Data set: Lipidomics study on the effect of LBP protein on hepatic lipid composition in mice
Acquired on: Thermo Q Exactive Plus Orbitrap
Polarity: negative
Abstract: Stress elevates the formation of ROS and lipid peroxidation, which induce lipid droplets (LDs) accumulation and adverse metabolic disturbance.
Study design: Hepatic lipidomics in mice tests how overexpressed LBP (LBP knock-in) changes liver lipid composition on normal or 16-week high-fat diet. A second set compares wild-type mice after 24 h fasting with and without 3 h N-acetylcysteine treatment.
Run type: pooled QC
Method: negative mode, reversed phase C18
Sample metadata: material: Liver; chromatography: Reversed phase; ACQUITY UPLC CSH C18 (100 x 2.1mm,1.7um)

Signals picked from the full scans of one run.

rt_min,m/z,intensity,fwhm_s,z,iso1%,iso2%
19.17,402.6859,1.0e5,23,-,-,-
19.17,586.0383,9.5e4,109,-,-,-
19.26,1788.6150,1.3e5,15,1,88,73
19.26,348.8764,7.9e4,100,-,-,-
19.29,266.1496,3.4e5,166,-,-,-
19.29,699.4739,1.2e5,139,-,-,-
19.38,250.9799,1.5e5,198,-,-,-
19.49,267.1418,1.3e5,162,-,-,-
19.49,584.0416,1.1e5,115,-,-,-
19.51,317.0796,9.8e4,89,-,-,-
19.54,341.9198,1.0e5,103,-,-,-
19.54,536.1499,1.0e5,81,-,-,-
19.56,594.9602,1.1e5,98,-,-,-
19.63,745.4800,1.6e5,143,1,58,20
19.63,506.3325,1.1e5,147,-,-,-
19.63,403.2615,9.5e4,158,-,-,-
19.65,534.1526,1.2e5,78,-,-,-
19.67,217.8636,1.6e5,118,-,-,-
19.72,221.8869,1.4e5,107,-,-,-
19.74,298.8527,1.7e5,104,-,-,-
19.74,313.8636,1.6e5,109,-,-,-
19.74,219.8898,1.5e5,103,-,-,-
19.77,225.8955,3.0e5,167,-,-,-
19.77,207.8350,2.8e5,115,-,-,-
19.77,215.8666,2.6e5,117,-,-,-
19.77,504.1313,2.2e5,114,-,-,-
19.77,227.8924,1.1e5,158,-,-,-
19.77,381.8233,9.5e4,118,-,-,-
19.79,229.9188,3.1e5,115,-,-,-
19.79,205.8379,2.5e5,122,-,-,-
19.79,307.8959,9.2e4,117,-,-,-
19.79,354.9117,8.3e4,117,-,-,-
19.81,231.9160,2.2e5,115,-,-,-
19.81,331.8828,1.7e5,123,-,-,-
19.81,512.1632,1.7e5,135,-,-,-
19.81,415.0395,1.4e5,126,-,-,-
19.81,263.8876,1.0e5,128,-,-,-
19.84,209.8319,9.2e4,114,-,-,-
19.88,333.1332,3.6e5,170,-,-,-
19.88,241.9446,1.9e5,158,-,-,-
